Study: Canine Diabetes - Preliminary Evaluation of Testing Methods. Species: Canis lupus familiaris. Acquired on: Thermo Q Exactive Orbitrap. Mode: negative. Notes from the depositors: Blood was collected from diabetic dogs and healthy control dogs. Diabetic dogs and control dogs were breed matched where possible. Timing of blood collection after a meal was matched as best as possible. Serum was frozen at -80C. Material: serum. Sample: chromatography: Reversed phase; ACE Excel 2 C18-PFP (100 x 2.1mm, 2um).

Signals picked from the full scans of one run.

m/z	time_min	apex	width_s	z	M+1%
235.026	0.77	7.1e4	1	-	-
309.064	0.77	5.9e5	2	-	-
221.997	0.77	5.6e5	2	-	-
166.034	0.77	5.6e5	2	-	-
293.068	0.77	4.7e5	2	-	-
292.003	0.77	3.4e5	2	-	-
175.085	0.77	2.9e5	2	-	-
172.073	0.77	2.5e5	2	-	-
223.994	0.77	2.1e5	2	-	-
308.067	0.77	1.6e5	2	-	-
300.035	0.77	1.5e5	1	-	-
343.090	0.77	1.3e5	2	-	-
258.945	0.77	1.1e5	1	-	-
237.014	0.77	8.8e4	2	-	-
280.104	0.77	8.6e4	3	-	-
206.902	0.77	8.4e4	1	-	-
214.956	0.78	5.1e5	2	-	-
216.954	0.78	3.9e5	2	-	-
307.115	0.78	2.5e5	2	-	-
257.054	0.78	2.5e5	3	-	-
193.815	0.78	2.2e5	2	-	-
218.078	0.78	1.9e5	2	-	-
260.943	0.78	1.4e5	1	-	-
371.166	0.78	1.1e5	1	-	-
154.020	0.78	1.0e5	1	-	-
220.983	0.78	1.0e5	1	-	-
347.964	0.78	1.0e5	1	-	-
345.105	0.78	1.0e5	2	-	-
180.813	0.78	8.6e4	2	-	-
247.040	0.78	7.7e4	1	-	-
290.006	0.78	5.4e5	2	-	-
201.802	0.78	4.6e5	2	-	-
116.046	0.78	3.2e5	2	-	-
286.066	0.78	3.2e5	1	-	-
349.184	0.78	2.4e5	1	-	-
346.090	0.78	1.7e5	2	-	-
315.057	0.78	1.4e5	1	-	-
167.013	0.78	1.2e5	3	-	-
204.905	0.78	1.2e5	2	-	-
241.758	0.78	1.0e5	1	-	-
275.996	0.78	9.6e4	1	-	-
250.947	0.78	9.6e4	2	-	-
78.985	0.78	9.4e4	2	-	-
429.125	0.78	9.3e4	1	-	-
221.951	0.78	9.2e4	1	-	-
294.017	0.78	9.2e4	1	-	-
242.015	0.78	8.7e4	1	-	-
248.021	0.78	8.7e4	1	-	-
182.013	0.78	8.7e4	2	-	-
332.108	0.78	8.3e4	1	-	-
259.051	0.78	7.8e4	1	-	-
196.986	0.78	7.1e4	1	-	-
179.020	0.78	5.1e5	3	-	-
148.944	0.78	5.0e5	3	-	-
377.085	0.78	3.5e5	3	1	12
247.007	0.78	3.3e5	2	-	-
71.013	0.78	3.3e5	3	-	-
166.018	0.78	2.4e5	2	-	-
196.842	0.78	1.6e5	1	-	-
310.125	0.78	1.5e5	1	-	-
198.840	0.78	1.0e5	1	-	-
132.946	0.78	8.6e4	3	-	-
283.988	0.78	7.8e4	1	-	-
258.924	0.78	7.4e4	1	-	-
269.963	0.78	7.2e4	1	-	-
294.037	0.78	7.2e4	1	-	-
293.049	0.78	7.0e4	1	-	-
264.084	0.79	5.9e5	2	-	-
271.067	0.79	5.7e5	2	-	-
154.919	0.79	3.3e5	3	-	-
196.028	0.79	3.0e5	3	-	-
333.059	0.79	2.5e5	3	-	-
190.896	0.79	1.8e5	1	-	-
140.872	0.79	1.7e5	2	-	-
154.928	0.79	9.8e4	2	-	-
252.969	0.79	9.0e4	1	-	-
260.125	0.79	2.9e5	2	-	-
313.023	0.79	1.3e5	2	-	-
220.007	0.79	1.2e5	2	-	-
158.847	0.79	1.2e5	3	-	-
250.972	0.79	1.1e5	1	-	-
216.939	0.79	8.9e4	8	-	-
212.023	0.79	8.3e4	2	-	-
76.958	0.79	8.0e4	1	-	-
79.956	0.79	7.9e4	2	-	-
332.132	0.79	7.4e4	2	-	-
324.095	0.79	6.9e4	1	-	-
266.981	0.79	4.8e5	2	-	-
237.084	0.79	3.5e5	2	-	-
238.960	0.79	2.8e5	2	-	-
236.962	0.79	2.2e5	1	-	-
216.993	0.79	1.7e5	2	-	-
485.130	0.79	1.3e5	1	-	-
134.013	0.79	1.1e5	1	-	-
368.050	0.79	1.1e5	1	-	-
213.985	0.79	7.7e4	2	-	-
153.046	0.79	7.4e4	2	-	-
602.208	0.79	7.1e4	1	-	-
308.099	0.80	6.1e5	4	-	-
166.029	0.80	5.1e5	2	-	-
71.013	0.80	3.4e5	2	-	-
121.944	0.80	3.1e5	3	-	-
188.031	0.80	2.4e5	2	-	-
355.088	0.80	1.9e5	4	-	-
88.966	0.80	1.7e5	3	-	-
253.049	0.80	1.5e5	3	-	-
111.020	0.80	1.3e5	2	-	-
283.105	0.80	1.1e5	1	-	-
181.061	0.80	1.1e5	3	-	-
351.057	0.80	9.2e4	2	-	-
260.088	0.80	8.1e4	4	-	-
165.895	0.80	8.0e4	1	-	-
102.056	0.80	4.9e5	3	-	-
310.092	0.80	4.3e5	2	-	-
220.032	0.80	4.1e5	2	-	-
544.250	0.80	2.9e5	2	-	-
155.021	0.80	2.2e5	2	-	-
427.171	0.80	2.1e5	2	-	-
702.294	0.80	1.8e5	2	1	31
546.248	0.80	9.6e4	2	-	-
269.127	0.80	9.2e4	1	-	-
468.136	0.80	8.7e4	1	-	-
194.010	0.80	8.6e4	2	-	-
819.373	0.80	8.5e4	1	-	-
936.452	0.80	8.2e4	2	-	-
196.910	0.80	7.9e4	2	-	-
242.042	0.80	7.1e4	1	-	-
148.955	0.80	6.9e4	1	-	-
156.029	0.80	3.1e5	2	-	-
778.408	0.80	1.4e5	2	1	49
259.023	0.80	9.1e4	2	-	-
148.025	0.80	8.7e4	4	-	-
503.285	0.80	7.7e4	2	-	-
181.938	0.80	7.1e4	4	-	-
429.168	0.80	7.1e4	2	-	-
179.067	0.81	4.3e5	2	-	-
112.015	0.81	1.9e5	2	-	-
895.487	0.81	1.5e5	1	1	48
312.089	0.81	1.3e5	2	-	-
661.329	0.81	1.3e5	2	1	24
598.268	0.81	1.0e5	1	-	-
101.981	0.81	8.8e4	4	-	-
854.522	0.81	7.5e4	2	1	64
296.062	0.81	3.4e5	3	1	15
140.010	0.81	3.2e5	3	-	-
315.080	0.81	9.3e4	2	-	-
530.220	0.81	8.1e4	2	-	-
274.116	0.81	7.6e4	1	-	-
115.999	0.81	6.9e4	4	-	-
85.029	0.81	1.3e5	4	-	-
310.077	0.81	8.1e4	4	-	-
176.043	0.82	6.1e5	2	-	-
296.113	0.82	1.1e5	1	-	-
300.040	0.82	1.0e5	4	-	-
255.083	0.82	9.7e4	2	-	-
178.040	0.82	8.1e4	2	-	-
205.035	0.82	7.1e4	3	-	-
184.074	0.82	6.0e5	2	1	9
82.954	0.82	4.6e5	4	-	-
84.951	0.82	1.7e5	4	-	-
175.072	0.82	1.4e5	3	-	-
310.114	0.82	1.3e5	2	-	-
168.033	0.82	8.6e4	2	-	-
129.976	0.82	8.1e4	3	-	-
277.053	0.82	7.2e4	2	-	-
189.088	0.82	3.2e5	2	-	-
214.039	0.82	2.5e5	4	-	-
253.020	0.82	1.4e5	3	-	-
269.088	0.82	9.6e4	2	-	-
194.103	0.83	5.3e5	2	1	10
235.009	0.83	2.7e5	4	-	-
228.064	0.83	1.4e5	3	-	-
338.078	0.83	1.3e5	1	-	-
172.970	0.83	7.2e4	6	-	-
253.057	0.83	2.4e5	3	-	-
297.046	0.83	2.4e5	3	-	-
152.986	0.83	2.2e5	3	-	-
131.010	0.83	2.1e5	3	-	-
270.029	0.83	8.1e4	2	-	-
290.055	0.83	7.9e4	2	-	-
216.010	0.83	5.1e5	2	1	5
273.120	0.83	4.0e5	2	1	11
157.012	0.83	3.8e5	3	-	-
132.868	0.83	2.6e5	11	-	-
226.056	0.83	1.7e5	3	-	-
248.021	0.83	1.6e5	2	-	-
344.102	0.83	1.6e5	2	-	-
163.061	0.83	1.6e5	4	-	-
319.080	0.83	1.4e5	2	-	-
239.989	0.83	1.2e5	2	-	-
78.985	0.83	1.1e5	2	-	-
173.008	0.83	1.0e5	3	-	-
176.020	0.83	9.3e4	4	-	-
329.109	0.83	9.1e4	2	-	-
243.029	0.83	7.6e4	2	-	-
154.928	0.83	6.9e4	4	-	-
114.020	0.84	3.6e5	4	-	-
369.067	0.84	2.3e5	7	1	20
127.051	0.84	1.4e5	4	-	-
190.025	0.84	8.4e4	2	-	-
237.992	0.84	3.0e5	2	-	-
203.067	0.84	1.4e5	3	-	-
162.977	0.84	1.2e5	2	-	-
292.011	0.84	9.4e4	2	1	32
100.040	0.84	8.0e4	2	-	-
228.960	0.85	3.1e5	8	-	-
158.046	0.85	1.3e5	3	-	-
304.982	0.85	1.3e5	3	-	-
136.863	0.85	7.9e4	10	-	-
193.024	0.85	7.9e4	2	-	-
340.974	0.85	7.8e4	4	-	-
114.056	0.85	2.3e5	3	-	-
211.028	0.85	2.1e5	2	-	-
275.053	0.85	1.3e5	2	-	-
182.050	0.85	1.2e5	2	-	-
329.073	0.85	1.1e5	2	-	-
236.971	0.85	9.9e4	2	-	-
78.985	0.85	7.8e4	1	-	-
277.042	0.85	6.3e5	2	-	-
164.927	0.85	4.2e5	5	-	-
318.992	0.85	2.4e5	3	-	-
178.884	0.85	2.0e5	7	-	-
171.043	0.85	1.3e5	3	-	-
261.042	0.85	1.3e5	3	-	-
204.099	0.85	1.1e5	3	-	-
249.957	0.85	9.9e4	3	-	-
239.077	0.85	9.4e4	2	-	-
250.043	0.85	8.6e4	2	-	-
326.964	0.85	7.4e4	2	-	-
128.047	0.85	7.0e4	2	-	-
296.074	0.86	2.3e5	2	1	15
379.083	0.86	1.5e5	3	-	-
239.041	0.86	1.2e5	3	-	-
184.986	0.86	1.0e5	2	-	-
164.836	0.86	2.9e5	2	-	-
181.071	0.86	1.2e5	3	-	-
279.083	0.86	1.0e5	2	-	-
182.013	0.86	3.4e5	3	-	-
159.077	0.86	2.2e5	3	-	-
143.046	0.86	1.7e5	3	-	-
317.039	0.86	1.6e5	2	-	-
127.015	0.86	1.2e5	14	-	-
208.917	0.86	1.1e5	4	-	-
132.995	0.86	1.0e5	5	-	-
255.035	0.86	8.1e4	2	-	-
431.104	0.87	5.2e5	3	1	15
387.114	0.87	4.5e5	2	1	18
377.085	0.87	4.3e5	3	1	15
312.942	0.87	3.0e5	6	1	8
166.924	0.87	1.4e5	4	-	-
115.015	0.87	1.3e5	3	-	-
341.108	0.87	1.3e5	2	-	-
197.808	0.87	1.0e5	2	-	-
195.811	0.87	8.9e4	2	-	-
259.986	0.87	8.5e4	3	-	-
439.076	0.87	7.8e4	3	-	-
347.074	0.87	7.6e4	3	-	-
158.847	0.87	6.9e4	2	-	-
118.942	0.87	1.8e5	6	-	-
232.974	0.87	1.1e5	3	-	-
83.013	0.87	7.4e4	20	-	-
258.924	0.87	7.3e4	3	-	-
146.010	0.87	7.1e4	7	-	-
287.052	0.87	1.6e5	3	1	17
418.903	0.87	7.7e4	5	-	-
267.072	0.87	7.2e4	6	-	-
111.020	0.87	7.0e4	4	-	-
276.066	0.88	5.1e5	3	1	13
216.992	0.88	3.1e5	3	-	-
173.002	0.88	2.4e5	3	-	-
133.992	0.88	1.1e5	3	-	-
177.004	0.88	9.7e4	3	-	-
472.178	0.88	8.2e4	1	-	-
262.104	0.89	1.4e5	2	-	-
131.059	0.89	1.1e5	2	-	-
247.026	0.89	8.7e4	3	-	-
134.028	0.89	3.7e5	3	-	-
242.039	0.89	3.6e5	2	1	7
297.108	0.89	3.5e5	2	1	11
283.113	0.89	2.7e5	2	1	9
133.081	0.89	2.5e5	2	-	-
190.018	0.89	2.2e5	3	-	-
310.053	0.89	1.9e5	2	-	-
260.020	0.89	1.8e5	3	-	-
203.104	0.89	1.1e5	2	-	-
284.100	0.89	8.0e4	3	-	-
261.131	0.90	4.1e5	2	1	9
220.057	0.90	2.8e5	2	-	-
181.062	0.90	2.2e5	2	-	-
364.099	0.90	1.5e5	3	1	16
296.086	0.90	1.0e5	2	-	-
250.011	0.90	9.0e4	2	-	-
174.052	0.90	7.9e4	2	-	-
351.127	0.90	7.6e4	2	-	-
91.059	0.90	7.2e4	3	-	-
186.955	0.90	1.9e5	3	-	-
150.023	0.90	1.9e5	3	-	-
152.044	0.90	1.2e5	2	-	-
372.071	0.90	7.4e4	3	-	-
234.073	0.90	7.1e4	1	-	-
256.055	0.91	7.6e4	1	-	-
224.080	0.91	2.4e5	3	1	10
246.062	0.91	1.7e5	2	-	-
290.088	0.91	1.2e5	3	-	-
194.927	0.91	1.0e5	6	-	-
300.081	0.91	1.0e5	2	-	-
288.106	0.91	8.6e4	1	-	-
220.082	0.91	8.3e4	3	-	-
216.930	0.91	7.0e4	6	-	-
145.098	0.92	3.5e5	3	-	-
278.099	0.92	2.2e5	3	1	14
256.091	0.92	1.9e5	3	-	-
130.999	0.92	9.6e4	3	-	-
160.962	0.92	7.0e4	2	-	-
291.058	0.92	2.2e5	2	-	-
148.029	0.92	1.2e5	1	-	-
244.046	0.92	1.1e5	3	-	-
250.033	0.92	1.0e5	3	-	-
162.982	0.92	8.4e4	9	-	-
285.014	0.92	8.2e4	2	-	-
184.061	0.92	7.8e4	2	-	-
291.167	0.92	2.6e5	1	1	16
112.052	0.92	2.5e5	2	-	-
203.067	0.92	2.0e5	3	-	-
370.100	0.92	1.2e5	2	-	-
294.023	0.92	1.0e5	2	-	-
170.991	0.92	9.1e4	3	-	-
114.031	0.92	8.6e4	3	-	-
380.083	0.92	8.6e4	3	-	-
158.034	0.93	6.9e4	2	-	-
185.057	0.93	1.1e5	3	-	-
264.108	0.93	5.4e5	2	1	10
343.151	0.93	3.0e5	2	1	20
349.209	0.93	1.7e5	2	1	19
318.141	0.93	1.4e5	2	-	-
226.072	0.93	1.3e5	3	-	-
178.044	0.93	1.1e5	5	-	-
307.089	0.93	1.1e5	2	-	-
126.031	0.93	8.2e4	3	-	-
208.986	0.94	6.1e5	3	1	6
99.009	0.94	2.3e5	1	-	-
295.030	0.94	9.0e4	2	-	-
129.019	0.94	5.8e5	3	1	7
263.004	0.94	2.3e5	2	1	12
175.025	0.94	2.0e5	3	-	-
368.119	0.94	8.7e4	3	-	-
752.295	0.94	7.9e4	2	1	30
142.999	0.94	4.8e5	2	-	-
293.051	0.94	4.4e5	2	1	12
367.208	0.94	2.5e5	2	1	20
528.313	0.94	2.5e5	2	1	27
357.179	0.94	2.3e5	2	1	13
518.285	0.94	1.6e5	2	1	23
264.062	0.94	9.7e4	3	-	-
318.080	0.94	8.0e4	3	-	-
287.002	0.94	8.0e4	2	-	-
447.175	0.94	7.9e4	3	-	-
336.061	0.94	7.7e4	3	-	-
79.956	0.94	7.7e4	2	-	-
280.140	0.95	4.2e5	2	1	12
662.299	0.95	2.4e5	2	1	26
348.059	0.95	2.4e5	3	-	-
219.014	0.95	2.0e5	2	-	-
368.083	0.95	2.0e5	3	1	14
572.303	0.95	1.8e5	2	1	24
248.114	0.95	1.6e5	3	-	-
509.166	0.95	8.6e4	3	1	16
327.123	0.95	2.6e5	2	1	16
274.091	0.95	2.3e5	3	-	-
362.070	0.95	1.9e5	4	1	15
417.118	0.95	1.6e5	2	1	16
111.009	0.95	1.3e5	3	-	-
237.025	0.95	1.0e5	2	-	-
311.062	0.96	3.4e5	2	1	12
99.008	0.96	3.0e5	2	-	-
125.036	0.96	7.9e4	3	-	-
155.046	0.96	6.1e5	2	1	8
334.198	0.96	3.8e5	2	1	15
247.063	0.96	1.8e5	3	-	-
347.109	0.96	1.0e5	2	-	-
234.005	0.96	8.4e4	3	-	-
217.046	0.96	8.0e4	3	-	-
194.049	0.96	3.6e5	2	1	12
151.007	0.96	2.4e5	3	-	-
277.995	0.96	1.2e5	3	-	-
452.066	0.96	8.3e4	4	-	-
468.031	0.96	7.8e4	4	-	-
384.114	0.96	7.2e4	2	-	-
79.956	0.96	7.1e4	1	-	-
241.080	0.97	3.3e5	3	-	-
231.052	0.97	1.3e5	3	-	-
211.067	0.97	9.6e4	2	-	-
154.996	0.97	9.6e4	6	-	-
263.088	0.97	9.0e4	3	-	-
102.019	0.97	3.2e5	3	1	7
285.070	0.97	1.4e5	2	-	-
303.051	0.97	7.4e4	3	-	-
307.053	0.98	1.7e5	2	-	-
188.002	0.98	1.6e5	2	-	-
178.882	0.98	9.7e4	3	-	-
